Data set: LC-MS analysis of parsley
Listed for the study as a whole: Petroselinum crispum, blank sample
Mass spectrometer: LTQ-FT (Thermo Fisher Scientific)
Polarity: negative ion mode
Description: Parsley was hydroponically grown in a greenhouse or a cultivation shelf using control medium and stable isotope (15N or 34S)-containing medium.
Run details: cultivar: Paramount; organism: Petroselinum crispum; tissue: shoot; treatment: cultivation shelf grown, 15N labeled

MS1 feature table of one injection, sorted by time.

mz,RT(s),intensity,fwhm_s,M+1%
684.698,683,1.0e5,18,-
892.575,683,7.6e4,16,-
602.736,683,7.0e4,15,-
1058.500,683,6.8e4,21,-
724.651,683,6.5e4,15,-
974.539,683,6.0e4,15,-
686.696,683,5.9e4,15,-
1060.498,683,5.7e4,18,-
976.536,683,5.5e4,18,-
858.628,683,3.5e4,19,-
1105.453,683,3.3e4,11,-
450.508,683,3.0e4,50,-
1107.394,683,2.7e4,13,-
690.706,683,2.5e4,15,-
568.789,683,2.4e4,11,-
450.790,683,2.3e4,44,-
808.613,685,7.1e4,16,-
614.155,685,6.0e4,11,-
552.741,685,4.0e4,24,-
502.491,685,3.1e4,16,-
1144.461,685,3.0e4,18,-
368.497,685,2.4e4,30,-
921.228,685,2.3e4,48,-
517.472,685,2.2e4,42,-
559.889,685,2.2e4,30,-
532.792,687,4.0e4,15,-
482.104,687,3.9e4,48,-
448.262,687,2.2e4,54,-
622.698,689,1.2e5,13,-
790.621,689,9.6e4,15,-
538.737,689,9.1e4,15,-
624.696,689,8.2e4,15,-
540.735,689,6.0e4,13,-
958.544,689,5.6e4,13,-
520.718,689,4.7e4,46,-
456.773,689,4.3e4,11,-
878.576,689,4.1e4,23,-
520.341,689,3.8e4,50,-
1126.474,689,3.4e4,26,-
845.086,689,3.0e4,40,-
519.590,689,2.6e4,42,70
786.674,689,2.6e4,15,-
626.694,689,2.4e4,17,-
1210.429,689,2.3e4,11,-
542.733,689,2.2e4,7,-
325.154,689,2.1e4,13,-
792.618,690,1.0e5,13,-
876.580,690,9.6e4,17,-
517.720,690,9.2e4,50,-
874.582,690,9.1e4,13,-
708.657,690,8.7e4,13,-
960.542,690,7.4e4,19,-
454.776,690,6.6e4,11,-
616.753,690,4.9e4,19,-
854.662,690,4.7e4,15,-
1042.506,690,4.5e4,13,-
962.540,690,4.5e4,9,-
370.815,690,4.3e4,11,-
700.714,690,4.3e4,21,-
868.637,690,4.1e4,15,-
789.628,690,3.8e4,34,-
518.840,690,3.6e4,50,53
1046.503,690,3.4e4,8,-
794.615,690,3.2e4,11,-
518.093,690,3.1e4,48,-
702.712,690,2.9e4,11,-
483.725,690,2.8e4,48,-
468.801,690,2.6e4,19,-
348.896,690,2.5e4,13,-
1104.547,690,2.5e4,15,-
713.672,690,2.4e4,8,-
286.853,690,2.4e4,13,-
448.541,690,2.1e4,46,-
843.105,692,1.1e5,46,-
562.956,692,1.0e5,52,-
706.659,692,9.7e4,13,-
750.211,692,8.6e4,54,-
1120.626,692,7.0e4,50,-
748.650,692,6.9e4,52,-
1127.652,692,6.9e4,36,-
563.838,692,6.7e4,48,-
747.095,692,6.2e4,54,-
846.080,692,4.5e4,42,-
690.926,692,4.5e4,31,-
481.137,692,4.3e4,48,-
480.494,692,4.3e4,52,-
610.571,692,4.3e4,41,-
517.348,692,4.2e4,46,-
839.171,692,4.0e4,52,-
519.215,692,3.9e4,50,-
686.738,692,3.8e4,15,-
1128.467,692,3.7e4,11,-
952.600,692,3.6e4,13,-
870.636,692,3.4e4,13,-
842.632,692,3.3e4,13,-
710.654,692,3.1e4,15,-
750.994,692,2.9e4,46,-
1011.551,692,2.9e4,11,83
345.469,692,2.7e4,20,-
518.342,692,2.7e4,44,-
926.595,692,2.6e4,11,-
1118.883,692,2.4e4,30,-
325.146,692,2.4e4,28,-
565.612,692,2.4e4,34,-
520.216,692,2.3e4,48,-
517.224,692,2.2e4,45,-
670.716,692,2.1e4,39,-
684.740,694,9.3e4,15,-
962.256,694,9.0e4,50,-
614.745,694,8.9e4,48,-
888.607,694,8.7e4,12,-
674.751,694,8.1e4,12,-
212.921,694,8.1e4,19,-
561.199,694,7.8e4,52,-
590.790,694,7.8e4,12,-
612.651,694,7.8e4,50,-
516.818,694,7.6e4,17,-
804.645,694,7.3e4,15,-
768.701,694,7.1e4,15,-
852.664,694,6.8e4,17,-
298.880,694,6.8e4,19,-
600.780,694,6.8e4,17,-
636.723,694,6.6e4,15,-
560.325,694,6.3e4,50,-
926.635,694,6.0e4,10,-
1138.495,694,5.9e4,12,-
1044.504,694,5.4e4,13,-
841.134,694,5.3e4,46,-
674.488,694,5.2e4,46,-
1222.457,694,5.1e4,10,-
483.075,694,4.8e4,50,-
759.667,694,4.8e4,14,56
1136.496,694,4.5e4,17,-
938.623,694,4.2e4,13,-
432.857,694,4.1e4,17,-
520.467,694,4.1e4,46,61
560.762,694,4.1e4,52,-
1348.941,694,4.0e4,58,-
562.076,694,4.0e4,50,-
602.778,694,3.9e4,15,-
770.699,694,3.9e4,13,-
789.643,694,3.8e4,48,-
671.968,694,3.7e4,44,-
614.182,694,3.7e4,16,-
954.597,694,3.6e4,15,-
1020.587,694,3.6e4,10,-
844.671,694,3.4e4,12,-
928.592,694,3.3e4,13,-
518.466,694,3.3e4,48,85
837.218,694,3.1e4,42,-
1038.560,694,3.0e4,11,-
481.781,694,2.8e4,46,-
758.671,694,2.8e4,13,-
611.609,694,2.7e4,52,-
592.787,694,2.6e4,10,-
844.095,694,2.6e4,50,-
1212.428,694,2.5e4,11,-
480.708,694,2.5e4,42,-
840.151,694,2.5e4,48,-
561.637,694,2.5e4,42,-
480.815,694,2.3e4,44,-
957.135,694,2.3e4,34,-
765.739,694,2.1e4,14,-
516.729,694,2.1e4,50,-
516.852,694,2.1e4,54,-
964.837,696,9.0e4,50,-
212.920,696,8.4e4,23,-
959.688,696,8.1e4,50,-
552.762,696,7.6e4,15,-
967.432,696,7.1e4,44,-
758.712,696,7.0e4,10,-
720.684,696,6.8e4,15,-
972.569,696,6.7e4,12,-
675.756,696,6.1e4,41,-
677.028,696,6.0e4,42,-
673.226,696,5.9e4,48,-
842.674,696,5.4e4,12,-
1010.595,696,5.3e4,12,-
506.828,696,4.9e4,12,-
843.628,696,4.8e4,8,-
675.706,696,4.7e4,12,-
847.076,696,4.5e4,46,-
936.625,696,4.2e4,19,-
518.817,696,4.0e4,8,-
723.757,696,3.9e4,10,-
676.749,696,3.7e4,10,-
928.632,696,3.6e4,10,-
422.867,696,3.5e4,14,-
1220.458,696,3.3e4,13,-
1140.494,696,2.9e4,10,-
785.675,696,2.8e4,11,-
516.976,696,2.8e4,44,-
518.716,696,2.7e4,42,-
1022.585,696,2.6e4,15,-
1012.594,696,2.5e4,10,-
482.211,696,2.4e4,16,-
860.685,698,3.5e4,10,-
692.760,698,3.5e4,8,-
552.734,698,2.8e4,6,-
812.790,700,2.2e4,8,-
392.984,702,4.7e4,20,-
309.023,702,3.6e4,20,-
225.061,702,2.7e4,34,-
500.998,707,3.7e4,6,-
417.036,707,3.6e4,6,-
314.978,707,3.3e4,8,-
231.017,707,2.2e4,8,-
327.119,709,8.9e4,10,17
333.075,709,5.9e4,8,-
147.056,709,2.6e4,8,-
489.172,711,6.4e4,8,-
417.151,711,3.6e4,10,-
295.119,711,3.1e4,8,-
331.119,711,2.2e4,8,-
195.050,713,4.6e4,8,-
465.196,715,2.1e4,8,-
399.203,717,3.3e4,10,-
447.198,717,2.5e4,10,-
435.135,717,2.5e4,12,-
385.174,717,2.2e4,10,-
429.082,717,2.1e4,10,-
277.032,719,3.0e4,10,-
459.197,719,2.5e4,8,-
447.093,719,2.3e4,10,-
195.050,721,9.6e4,22,-
195.051,721,7.4e4,23,-
417.138,721,6.6e4,15,-
349.116,721,5.0e4,10,-
787.269,721,2.8e4,8,-
651.336,721,2.6e4,8,-
398.192,721,2.6e4,10,-
207.050,721,2.5e4,16,-
245.020,721,2.4e4,10,-
689.291,721,2.2e4,10,-
299.111,721,2.1e4,16,-
337.054,721,2.1e4,9,-
147.043,723,9.6e4,10,-
333.049,723,7.8e4,13,-
237.062,723,2.8e4,32,-
535.122,723,2.5e4,12,-
357.117,725,5.2e4,11,-
326.109,725,4.1e4,11,-
417.125,725,4.1e4,11,-
405.143,725,2.9e4,11,-
245.043,725,2.3e4,9,-
395.096,725,2.1e4,11,-
652.215,726,3.9e4,11,-
179.056,726,3.2e4,20,-
614.154,726,2.7e4,12,-
457.096,726,2.3e4,14,-
147.043,728,9.4e4,10,-
405.125,728,5.2e4,20,-
217.048,728,4.7e4,8,-
215.032,728,4.0e4,14,-
614.162,728,3.7e4,28,-
552.745,728,2.9e4,26,-
179.056,728,2.5e4,23,-
1381.828,728,2.4e4,19,-
223.045,728,2.1e4,19,-
355.088,730,3.4e4,19,-
223.046,730,2.5e4,14,-
427.122,730,2.1e4,12,-
439.086,731,8.0e4,24,-
217.048,731,6.8e4,16,-
328.125,731,3.2e4,13,29
421.156,731,3.1e4,10,-
690.915,731,2.7e4,19,-
329.117,731,2.0e4,11,-
377.130,733,1.0e5,18,14
165.040,733,3.9e4,11,-
517.141,733,3.8e4,15,-
399.127,733,3.3e4,16,-
527.115,733,3.0e4,15,-
219.045,733,2.7e4,12,-
523.047,733,2.6e4,13,-
552.760,735,2.8e4,24,-
388.118,735,2.4e4,29,37
207.050,736,7.0e4,19,-
409.156,736,6.3e4,13,-
293.064,736,3.2e4,15,-
461.151,738,7.5e4,12,-
563.195,738,6.4e4,13,21
811.235,738,4.6e4,30,30
513.122,738,4.2e4,12,-
461.127,738,3.4e4,13,-
239.077,738,2.9e4,11,-
419.140,740,6.5e4,21,16
529.130,740,6.2e4,13,-
525.063,740,4.2e4,10,-
421.156,740,2.8e4,10,-
207.051,741,9.0e4,23,-
537.167,741,4.9e4,21,-
689.166,741,3.5e4,8,-
361.114,741,3.3e4,15,-
614.177,741,3.2e4,26,-
449.151,741,3.2e4,14,-
523.167,741,2.8e4,13,-
789.654,741,2.7e4,16,-
473.091,741,2.7e4,10,-
255.072,741,2.4e4,10,-
871.246,741,2.3e4,12,-
379.101,743,6.1e4,8,-
245.064,743,5.7e4,5,17
1033.299,743,3.8e4,7,-
733.260,743,3.8e4,8,-
552.762,743,3.8e4,16,-
614.182,743,3.7e4,10,-
1105.504,743,2.7e4,16,-
785.232,743,2.6e4,10,-
685.099,743,2.5e4,11,-
731.246,743,2.2e4,14,-
239.077,743,2.1e4,6,-
207.051,745,8.7e4,9,-
893.299,745,7.0e4,8,-
581.193,745,5.8e4,19,17
165.041,745,4.7e4,18,-
633.128,745,4.5e4,8,-
317.109,745,4.2e4,9,-
690.947,745,3.7e4,23,-
417.125,745,3.6e4,11,-
539.183,745,3.0e4,11,-
611.204,745,2.3e4,14,-
891.283,745,2.3e4,10,-
341.108,745,2.2e4,11,-
583.209,745,2.2e4,8,-
1193.337,745,2.1e4,6,-
243.049,746,1.1e5,6,-
165.040,746,1.0e5,22,-
345.104,746,9.7e4,18,11
1053.338,746,8.6e4,8,44
945.270,746,8.3e4,9,30
699.219,746,7.4e4,11,26
375.114,746,6.6e4,38,-
683.204,746,5.5e4,13,25
1155.384,746,2.8e4,6,-
697.204,746,2.7e4,16,-
615.154,746,2.4e4,11,-
1155.285,746,2.1e4,6,-
1105.309,748,1.1e5,12,51
227.077,748,6.6e4,8,-
651.116,748,6.3e4,12,-
273.059,748,4.6e4,19,-
1043.309,748,4.1e4,8,-
593.157,748,3.6e4,13,-
943.255,748,3.2e4,10,32
689.191,748,2.9e4,8,-
479.138,748,2.3e4,11,-
1215.391,748,2.1e4,10,-
771.241,749,4.1e4,12,41
1275.330,749,2.3e4,9,-
1187.376,749,2.2e4,8,-
741.230,751,8.7e4,16,35
909.271,751,7.5e4,10,28
639.199,751,7.1e4,28,-
771.051,751,6.6e4,17,17
1173.381,751,4.9e4,10,41
1013.237,751,4.4e4,10,27
703.087,751,3.3e4,13,-
566.157,751,3.2e4,13,54
813.169,753,4.5e4,15,26
873.106,753,3.3e4,13,-
1011.220,753,2.9e4,11,-
331.088,755,2.5e4,19,-
509.066,757,6.5e4,19,10
611.121,757,2.7e4,19,-
605.157,759,7.3e4,27,26
266.989,759,2.8e4,20,-
479.055,761,3.1e4,15,-
339.074,761,2.5e4,11,-
309.063,763,2.1e4,11,-
477.040,765,4.1e4,8,-
347.096,765,2.7e4,12,-
608.999,767,4.3e4,8,-
519.157,767,4.1e4,8,-
1011.219,767,3.5e4,8,-
609.105,767,3.4e4,24,26
579.095,767,3.1e4,8,-
579.178,769,7.1e4,8,18
717.207,769,7.1e4,8,-
651.116,769,6.8e4,8,17
439.076,769,3.5e4,8,-
943.256,769,3.5e4,6,-
521.152,769,2.4e4,8,-
1053.338,769,2.1e4,6,-
719.202,771,1.1e5,13,21
439.086,771,9.2e4,10,-
535.152,771,7.9e4,18,-
609.189,771,7.2e4,10,-
819.262,771,4.7e4,6,-
1123.321,771,4.0e4,8,-
489.063,771,3.9e4,8,-
521.173,771,2.9e4,24,-
747.188,771,2.7e4,7,-
667.194,771,2.5e4,10,-
699.220,771,2.5e4,10,-
1233.402,771,2.3e4,7,-
405.093,773,5.3e4,9,-
431.104,773,5.0e4,13,-
551.172,773,2.9e4,35,-
813.193,773,2.1e4,8,-
